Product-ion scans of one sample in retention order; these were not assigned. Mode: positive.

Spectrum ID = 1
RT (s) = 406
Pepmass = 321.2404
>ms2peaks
x=149.1327; rel_int=1,
x=165.0890; rel_int=3,
x=175.1098; rel_int=2,
x=177.1246; rel_int=2,
x=191.1726; rel_int=1,
x=225.0911; rel_int=1,
x=249.2319; rel_int=2,
x=279.1902; rel_int=2,
x=301.1194; rel_int=2,
x=301.2643; rel_int=1,
x=319.1628; rel_int=1,
x=319.2269; rel_int=3,
x=321.2393; rel_int=100
$$$$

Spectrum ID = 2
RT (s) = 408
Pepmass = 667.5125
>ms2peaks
x=336.2518; rel_int=6,
x=337.2482; rel_int=3,
x=339.2508; rel_int=61,
x=340.2536; rel_int=13,
x=351.2516; rel_int=100,
x=352.2537; rel_int=30,
x=353.2583; rel_int=2,
x=367.2812; rel_int=3
$$$$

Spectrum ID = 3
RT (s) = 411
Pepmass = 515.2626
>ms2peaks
x=125.0974; rel_int=1,
x=145.0919; rel_int=1,
x=161.1224; rel_int=1,
x=177.0544; rel_int=1,
x=223.2034; rel_int=1,
x=224.2140; rel_int=1,
x=227.2374; rel_int=1,
x=237.1438; rel_int=1,
x=241.2223; rel_int=1,
x=243.1373; rel_int=1,
x=283.2656; rel_int=1,
x=285.1881; rel_int=1,
x=318.1867; rel_int=1,
x=391.2926; rel_int=1,
x=395.3078; rel_int=1,
x=397.2730; rel_int=2,
x=398.2647; rel_int=1,
x=399.2949; rel_int=1,
x=435.3345; rel_int=1,
x=495.3473; rel_int=1,
x=513.3552; rel_int=28,
x=515.2646; rel_int=100
$$$$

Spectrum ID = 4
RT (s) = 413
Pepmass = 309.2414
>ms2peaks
x=149.1336; rel_int=2,
x=165.1284; rel_int=3,
x=173.1308; rel_int=3,
x=191.1702; rel_int=2,
x=195.1751; rel_int=2,
x=209.1913; rel_int=3,
x=235.1917; rel_int=2,
x=237.1082; rel_int=2,
x=237.2333; rel_int=2,
x=243.2159; rel_int=2,
x=247.2433; rel_int=1,
x=261.2148; rel_int=4,
x=265.1352; rel_int=2,
x=273.2466; rel_int=2,
x=277.2221; rel_int=2,
x=289.1494; rel_int=2,
x=289.2532; rel_int=2,
x=291.2638; rel_int=3,
x=293.2518; rel_int=1,
x=307.2236; rel_int=33,
x=307.2642; rel_int=4,
x=309.2405; rel_int=100
$$$$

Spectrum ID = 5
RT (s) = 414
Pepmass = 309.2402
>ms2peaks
x=83.0846; rel_int=3,
x=97.0524; rel_int=3,
x=97.0657; rel_int=2,
x=109.1035; rel_int=4,
x=121.1041; rel_int=2,
x=125.1030; rel_int=2,
x=127.1096; rel_int=2,
x=151.1455; rel_int=2,
x=169.1587; rel_int=2,
x=201.1540; rel_int=2,
x=209.1585; rel_int=2,
x=225.1560; rel_int=2,
x=233.2279; rel_int=3,
x=242.1057; rel_int=2,
x=261.2304; rel_int=2,
x=263.2383; rel_int=2,
x=269.1502; rel_int=2,
x=274.2236; rel_int=2,
x=277.2179; rel_int=2,
x=307.2242; rel_int=18,
x=307.2669; rel_int=3,
x=309.2396; rel_int=100
$$$$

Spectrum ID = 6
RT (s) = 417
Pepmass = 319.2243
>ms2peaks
x=111.0433; rel_int=1,
x=113.0960; rel_int=2,
x=121.1041; rel_int=2,
x=185.1342; rel_int=2,
x=233.1042; rel_int=1,
x=238.9579; rel_int=2,
x=279.2444; rel_int=2,
x=303.2766; rel_int=2,
x=319.2239; rel_int=100
$$$$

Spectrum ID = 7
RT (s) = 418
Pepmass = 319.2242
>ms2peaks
x=98.0707; rel_int=3,
x=134.9527; rel_int=1,
x=137.1373; rel_int=2,
x=151.1005; rel_int=3,
x=291.2337; rel_int=4,
x=317.3116; rel_int=1,
x=319.2257; rel_int=100
$$$$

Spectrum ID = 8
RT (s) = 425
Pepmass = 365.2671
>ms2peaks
x=101.0636; rel_int=2,
x=123.0410; rel_int=3,
x=137.0602; rel_int=4,
x=223.0580; rel_int=2,
x=242.1917; rel_int=3,
x=271.2465; rel_int=2,
x=305.2612; rel_int=1,
x=323.2769; rel_int=3,
x=331.1176; rel_int=3,
x=331.2417; rel_int=3,
x=363.1304; rel_int=2,
x=363.2674; rel_int=3,
x=365.2663; rel_int=100
$$$$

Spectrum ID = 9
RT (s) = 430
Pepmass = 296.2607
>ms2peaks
x=109.1033; rel_int=5,
x=111.0795; rel_int=5,
x=125.0959; rel_int=5,
x=135.1174; rel_int=5,
x=157.1239; rel_int=7,
x=163.1480; rel_int=6,
x=167.1442; rel_int=12,
x=177.1653; rel_int=6,
x=181.1601; rel_int=9,
x=185.1529; rel_int=7,
x=195.1782; rel_int=6,
x=199.1712; rel_int=6,
x=205.1998; rel_int=6,
x=213.1855; rel_int=6,
x=219.2120; rel_int=28,
x=237.2228; rel_int=100,
x=238.2247; rel_int=18,
x=245.2278; rel_int=9,
x=255.2314; rel_int=59,
x=256.2397; rel_int=9,
x=263.2382; rel_int=7,
x=264.2418; rel_int=6
$$$$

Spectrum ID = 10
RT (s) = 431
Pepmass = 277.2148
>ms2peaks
x=77.0922; rel_int=1,
x=138.0601; rel_int=1,
x=150.0617; rel_int=2,
x=151.0683; rel_int=2,
x=166.0865; rel_int=26,
x=167.0901; rel_int=4,
x=233.1374; rel_int=1,
x=234.1367; rel_int=1,
x=239.1666; rel_int=2,
x=277.2122; rel_int=100
$$$$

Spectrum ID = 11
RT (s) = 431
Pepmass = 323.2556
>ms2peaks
x=99.0814; rel_int=1,
x=117.0720; rel_int=1,
x=121.1011; rel_int=1,
x=135.1189; rel_int=1,
x=165.1290; rel_int=1,
x=195.1387; rel_int=1,
x=231.1993; rel_int=1,
x=241.1993; rel_int=1,
x=259.2219; rel_int=1,
x=277.2183; rel_int=2,
x=282.3269; rel_int=1,
x=307.2693; rel_int=2,
x=321.2412; rel_int=11,
x=323.2557; rel_int=100
$$$$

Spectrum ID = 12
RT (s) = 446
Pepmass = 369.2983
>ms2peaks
x=87.0551; rel_int=1,
x=97.1024; rel_int=2,
x=121.0982; rel_int=1,
x=152.0644; rel_int=1,
x=173.0949; rel_int=1,
x=175.1497; rel_int=1,
x=187.1478; rel_int=1,
x=211.0921; rel_int=1,
x=212.1805; rel_int=1,
x=219.1801; rel_int=1,
x=219.2097; rel_int=1,
x=221.2270; rel_int=1,
x=233.2281; rel_int=1,
x=246.2240; rel_int=1,
x=293.2869; rel_int=1,
x=299.0537; rel_int=1,
x=324.3237; rel_int=6,
x=325.3324; rel_int=2,
x=367.1654; rel_int=1,
x=367.2818; rel_int=18,
x=367.3351; rel_int=3,
x=369.2969; rel_int=100
$$$$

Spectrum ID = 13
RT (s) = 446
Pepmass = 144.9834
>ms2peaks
x=103.9568; rel_int=21,
x=121.9682; rel_int=100,
x=123.9622; rel_int=3,
x=144.9856; rel_int=78
$$$$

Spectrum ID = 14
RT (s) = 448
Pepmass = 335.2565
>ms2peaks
x=113.0942; rel_int=1,
x=123.1192; rel_int=1,
x=133.0985; rel_int=1,
x=165.1243; rel_int=1,
x=177.1088; rel_int=1,
x=189.7879; rel_int=1,
x=209.1547; rel_int=1,
x=251.1923; rel_int=1,
x=269.2277; rel_int=1,
x=276.0701; rel_int=1,
x=287.2519; rel_int=1,
x=289.2715; rel_int=1,
x=305.2372; rel_int=1,
x=316.2323; rel_int=1,
x=333.2361; rel_int=2,
x=335.2563; rel_int=100
$$$$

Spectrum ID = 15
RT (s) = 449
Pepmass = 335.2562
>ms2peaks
x=139.0730; rel_int=1,
x=147.9928; rel_int=1,
x=159.9980; rel_int=1,
x=171.1078; rel_int=1,
x=205.1585; rel_int=1,
x=207.1665; rel_int=1,
x=237.1156; rel_int=1,
x=253.2235; rel_int=1,
x=277.2571; rel_int=1,
x=293.2741; rel_int=1,
x=294.3171; rel_int=1,
x=295.2223; rel_int=1,
x=297.2827; rel_int=1,
x=298.2729; rel_int=1,
x=305.2473; rel_int=1,
x=317.2193; rel_int=1,
x=319.2616; rel_int=1,
x=333.2331; rel_int=1,
x=335.2541; rel_int=100
$$$$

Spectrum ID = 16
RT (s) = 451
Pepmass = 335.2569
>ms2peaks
x=93.0673; rel_int=1,
x=107.0643; rel_int=2,
x=109.1024; rel_int=2,
x=128.0817; rel_int=1,
x=148.0908; rel_int=2,
x=152.0983; rel_int=1,
x=181.0173; rel_int=1,
x=243.2010; rel_int=2,
x=245.1592; rel_int=2,
x=259.2332; rel_int=2,
x=287.1562; rel_int=2,
x=287.2286; rel_int=2,
x=293.2383; rel_int=2,
x=303.2285; rel_int=2,
x=325.2155; rel_int=1,
x=332.6989; rel_int=1,
x=333.1952; rel_int=2,
x=333.2368; rel_int=4,
x=335.2556; rel_int=100
$$$$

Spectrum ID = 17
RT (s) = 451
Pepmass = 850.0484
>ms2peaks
x=195.0983; rel_int=4,
x=227.9295; rel_int=4,
x=243.0588; rel_int=4,
x=267.9882; rel_int=3,
x=283.2676; rel_int=11,
x=284.2701; rel_int=3,
x=299.9275; rel_int=5,
x=339.9476; rel_int=3,
x=348.9812; rel_int=3,
x=363.2582; rel_int=3,
x=431.9348; rel_int=3,
x=471.9638; rel_int=6,
x=524.3595; rel_int=4,
x=563.9718; rel_int=7,
x=655.9681; rel_int=3,
x=675.9725; rel_int=14,
x=693.9814; rel_int=4,
x=807.9999; rel_int=100,
x=809.0079; rel_int=16,
x=847.5683; rel_int=6,
x=848.5302; rel_int=4,
x=850.0488; rel_int=46
$$$$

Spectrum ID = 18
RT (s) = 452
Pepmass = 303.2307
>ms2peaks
x=157.1229; rel_int=20,
x=240.2273; rel_int=8,
x=242.2271; rel_int=11,
x=243.0956; rel_int=13,
x=247.2417; rel_int=15,
x=256.1496; rel_int=10,
x=267.2128; rel_int=10,
x=285.2552; rel_int=18,
x=303.2267; rel_int=100
$$$$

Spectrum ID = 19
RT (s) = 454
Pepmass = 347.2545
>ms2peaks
x=99.0414; rel_int=3,
x=105.0722; rel_int=4,
x=161.0980; rel_int=3,
x=199.0225; rel_int=3,
x=207.1696; rel_int=2,
x=245.1139; rel_int=1,
x=253.2511; rel_int=11,
x=254.2592; rel_int=3,
x=255.2622; rel_int=3,
x=269.2402; rel_int=3,
x=271.2620; rel_int=3,
x=292.2451; rel_int=1,
x=305.1403; rel_int=2,
x=307.2241; rel_int=4,
x=307.2521; rel_int=2,
x=327.2900; rel_int=7,
x=328.2934; rel_int=2,
x=344.7440; rel_int=1,
x=347.2538; rel_int=100
$$$$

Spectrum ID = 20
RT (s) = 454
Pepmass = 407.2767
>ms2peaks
x=83.0119; rel_int=5,
x=142.1675; rel_int=2,
x=166.0896; rel_int=17,
x=167.0924; rel_int=6,
x=211.2402; rel_int=6,
x=237.0409; rel_int=5,
x=249.1827; rel_int=5,
x=251.0451; rel_int=6,
x=251.1284; rel_int=4,
x=283.2266; rel_int=6,
x=286.2589; rel_int=8,
x=293.1328; rel_int=4,
x=303.2246; rel_int=4,
x=344.1736; rel_int=5,
x=345.1784; rel_int=4,
x=405.2298; rel_int=6,
x=405.2963; rel_int=60,
x=407.2774; rel_int=100
$$$$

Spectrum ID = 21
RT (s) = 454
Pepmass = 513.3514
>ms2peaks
x=109.1024; rel_int=3,
x=114.0637; rel_int=3,
x=130.0823; rel_int=2,
x=157.1554; rel_int=3,
x=197.1534; rel_int=3,
x=217.1230; rel_int=3,
x=227.1324; rel_int=3,
x=229.1534; rel_int=3,
x=239.2358; rel_int=9,
x=275.1057; rel_int=8,
x=277.1171; rel_int=2,
x=345.1099; rel_int=4,
x=355.2537; rel_int=2,
x=371.2555; rel_int=5,
x=397.2740; rel_int=4,
x=415.2830; rel_int=6,
x=418.1202; rel_int=2,
x=429.3088; rel_int=3,
x=455.3132; rel_int=4,
x=493.4056; rel_int=3,
x=511.3529; rel_int=10,
x=513.3458; rel_int=100
$$$$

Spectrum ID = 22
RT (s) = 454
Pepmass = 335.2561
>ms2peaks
x=91.0597; rel_int=9,
x=95.0872; rel_int=6,
x=106.0327; rel_int=6,
x=109.0976; rel_int=5,
x=149.1311; rel_int=13,
x=150.0292; rel_int=6,
x=169.0869; rel_int=8,
x=189.1062; rel_int=4,
x=189.1616; rel_int=6,
x=195.0648; rel_int=9,
x=229.1973; rel_int=6,
x=257.1895; rel_int=6,
x=270.2254; rel_int=4,
x=279.1164; rel_int=7,
x=289.2732; rel_int=5,
x=333.2438; rel_int=7,
x=333.2809; rel_int=14,
x=333.7415; rel_int=2,
x=335.2556; rel_int=100
$$$$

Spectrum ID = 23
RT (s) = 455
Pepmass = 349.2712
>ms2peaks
x=105.0686; rel_int=4,
x=109.0438; rel_int=5,
x=175.1672; rel_int=3,
x=267.1789; rel_int=4,
x=285.1955; rel_int=3,
x=289.2429; rel_int=2,
x=303.2257; rel_int=5,
x=314.1779; rel_int=2,
x=333.1893; rel_int=4,
x=333.3093; rel_int=7,
x=347.2520; rel_int=81,
x=349.2668; rel_int=100
$$$$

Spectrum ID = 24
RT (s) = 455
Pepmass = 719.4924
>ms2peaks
x=140.9634; rel_int=3,
x=192.0986; rel_int=3,
x=245.1415; rel_int=3,
x=283.2678; rel_int=8,
x=349.2657; rel_int=4,
x=350.2711; rel_int=5,
x=391.2777; rel_int=7,
x=392.3110; rel_int=4,
x=393.3007; rel_int=6,
x=395.2891; rel_int=3,
x=400.1654; rel_int=3,
x=407.2435; rel_int=3,
x=414.3094; rel_int=3,
x=429.3752; rel_int=3,
x=463.2582; rel_int=4,
x=685.4161; rel_int=2,
x=715.5491; rel_int=3,
x=716.4434; rel_int=5,
x=716.4894; rel_int=3,
x=716.9609; rel_int=5,
x=717.4630; rel_int=4,
x=719.4863; rel_int=100
$$$$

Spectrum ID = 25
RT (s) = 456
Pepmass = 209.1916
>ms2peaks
x=95.0885; rel_int=12,
x=97.0676; rel_int=9,
x=99.0817; rel_int=11,
x=109.0997; rel_int=8,
x=111.0819; rel_int=6,
x=135.1193; rel_int=6,
x=167.0983; rel_int=5,
x=181.1176; rel_int=5,
x=191.1810; rel_int=20,
x=209.1902; rel_int=100
$$$$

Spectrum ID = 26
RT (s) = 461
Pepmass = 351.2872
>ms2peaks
x=97.0626; rel_int=3,
x=107.0830; rel_int=4,
x=135.0806; rel_int=2,
x=139.1145; rel_int=3,
x=141.1245; rel_int=3,
x=149.1330; rel_int=3,
x=187.1479; rel_int=2,
x=230.1424; rel_int=3,
x=265.2238; rel_int=4,
x=291.1831; rel_int=2,
x=292.2558; rel_int=3,
x=305.1494; rel_int=3,
x=305.2475; rel_int=7,
x=306.2473; rel_int=2,
x=332.2162; rel_int=2,
x=333.2965; rel_int=2,
x=349.1591; rel_int=3,
x=349.2708; rel_int=17,
x=351.2868; rel_int=100
$$$$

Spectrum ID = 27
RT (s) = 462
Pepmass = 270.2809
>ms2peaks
x=103.0766; rel_int=7,
x=109.1044; rel_int=4,
x=113.1362; rel_int=6,
x=142.1728; rel_int=9,
x=149.1272; rel_int=3,
x=177.1609; rel_int=3,
x=201.1831; rel_int=8,
x=213.1864; rel_int=5,
x=228.2285; rel_int=3,
x=229.2173; rel_int=27,
x=270.2835; rel_int=100
$$$$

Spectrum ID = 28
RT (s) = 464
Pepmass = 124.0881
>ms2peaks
x=123.0555; rel_int=4,
x=123.0920; rel_int=5,
x=123.1177; rel_int=6,
x=123.9680; rel_int=27,
x=124.0892; rel_int=100,
x=124.1197; rel_int=2
$$$$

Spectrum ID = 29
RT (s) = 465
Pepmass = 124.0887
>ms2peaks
x=95.0819; rel_int=4,
x=124.0877; rel_int=100
$$$$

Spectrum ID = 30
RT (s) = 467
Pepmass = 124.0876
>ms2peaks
x=107.0911; rel_int=5,
x=124.0886; rel_int=100
$$$$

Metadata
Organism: Homo sapiens
Acquired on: maXis
Preparation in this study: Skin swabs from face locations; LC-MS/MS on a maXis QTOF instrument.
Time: day 14, 4 hours after use
Material: facial skin swab
Treatment: Colgate facial cleanser
Title: Colgate facial cleanser longitudinal study Skin samples
